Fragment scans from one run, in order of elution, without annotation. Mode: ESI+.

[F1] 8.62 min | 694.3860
pk 89.0602 58; pk 91.0578 48; pk 103.0757 999; pk 104.0790 53; pk 115.0755 37; pk 147.0471 89; pk 147.1015 243; pk 191.0732 40; pk 207.0867 42; pk 225.0427 256; pk 226.0432 47; pk 237.0789 102; pk 255.0894 41; pk 694.3858 53.

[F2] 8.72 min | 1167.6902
pk 89.0602 59; pk 103.0757 283; pk 147.1034 84; pk 155.0719 34; pk 271.1544 25; pk 348.1861 38; pk 406.1922 25; pk 797.5169 41; pk 798.5235 25; pk 815.5132 94; pk 816.5345 32; pk 989.5518 95; pk 990.5462 48; pk 1167.6908 999.

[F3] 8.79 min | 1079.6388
pk 89.0602 40; pk 103.0757 175; pk 133.0858 22; pk 147.1015 39; pk 348.1803 55; pk 406.1870 25; pk 463.2197 22; pk 709.4492 42; pk 710.4495 21; pk 727.4616 101; pk 728.4633 43; pk 901.5037 102; pk 902.5035 57; pk 1079.6376 999.

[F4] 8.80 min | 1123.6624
pk 89.0603 67; pk 95.0173 33; pk 103.0757 499; pk 133.0877 35; pk 147.0488 30; pk 147.1017 107; pk 155.0722 33; pk 348.1864 44; pk 753.4867 39; pk 771.4870 91; pk 772.4915 48; pk 945.5348 95; pk 946.5529 40; pk 1123.6648 999.

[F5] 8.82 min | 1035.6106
pk 89.0603 37; pk 103.0757 241; pk 133.0860 21; pk 147.1014 52; pk 348.1804 56; pk 406.1855 27; pk 665.4222 40; pk 666.4207 19; pk 683.4354 104; pk 684.4411 45; pk 857.4761 93; pk 858.4786 48; pk 949.5056 18; pk 1035.6121 999.

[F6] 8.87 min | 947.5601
pk 89.0602 55; pk 95.0162 35; pk 103.0757 416; pk 133.0876 30; pk 147.0472 33; pk 147.1015 75; pk 348.1803 73; pk 406.1941 35; pk 577.3716 32; pk 595.3808 81; pk 596.3838 31; pk 769.4230 97; pk 770.4258 46; pk 947.5589 999.

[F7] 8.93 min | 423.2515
pk 116.9735 324; pk 158.9951 290; pk 173.0108 508; pk 174.9902 734; pk 177.0081 503; pk 187.0291 258; pk 189.0057 915; pk 203.0210 328; pk 341.1985 319; pk 359.2088 999; pk 360.2121 263; pk 361.2045 275; pk 377.2197 690; pk 395.2303 263.

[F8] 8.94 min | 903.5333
pk 89.0601 45; pk 95.0164 29; pk 103.0757 329; pk 147.0469 28; pk 147.1015 64; pk 348.1804 70; pk 349.1845 21; pk 533.3430 33; pk 551.3533 78; pk 552.3561 26; pk 725.3971 98; pk 726.4011 44; pk 817.4247 26; pk 903.5332 999.

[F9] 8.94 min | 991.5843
pk 87.0446 35; pk 89.0602 101; pk 95.0163 50; pk 103.0757 768; pk 104.0789 39; pk 133.0860 60; pk 147.0471 44; pk 147.1015 150; pk 155.0696 34; pk 348.1802 59; pk 639.4088 90; pk 813.4498 78; pk 814.4515 61; pk 991.5859 999.

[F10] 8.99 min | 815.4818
pk 87.0448 29; pk 89.0602 100; pk 91.0579 32; pk 95.0163 65; pk 103.0757 669; pk 104.0790 37; pk 133.0858 48; pk 147.0471 53; pk 147.1014 145; pk 225.0419 34; pk 348.1813 65; pk 463.3039 43; pk 637.3440 84; pk 815.4810 999.

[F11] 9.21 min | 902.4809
pk 87.0445 45; pk 89.0602 117; pk 95.0163 51; pk 103.0757 999; pk 104.0790 81; pk 117.0912 40; pk 133.0860 55; pk 147.0472 68; pk 147.1015 225; pk 167.0555 80; pk 225.0426 42; pk 299.0610 74; pk 300.0620 54; pk 301.0592 42.

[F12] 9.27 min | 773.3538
pk 87.0446 29; pk 89.0602 82; pk 91.0578 26; pk 95.0163 54; pk 103.0757 579; pk 104.0791 36; pk 133.0859 44; pk 145.0680 26; pk 147.0473 69; pk 147.1014 131; pk 167.0556 25; pk 225.0430 28; pk 299.0614 25; pk 773.3604 999.

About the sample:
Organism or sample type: Homo sapiens
Mass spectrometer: Q Exactive
Preparation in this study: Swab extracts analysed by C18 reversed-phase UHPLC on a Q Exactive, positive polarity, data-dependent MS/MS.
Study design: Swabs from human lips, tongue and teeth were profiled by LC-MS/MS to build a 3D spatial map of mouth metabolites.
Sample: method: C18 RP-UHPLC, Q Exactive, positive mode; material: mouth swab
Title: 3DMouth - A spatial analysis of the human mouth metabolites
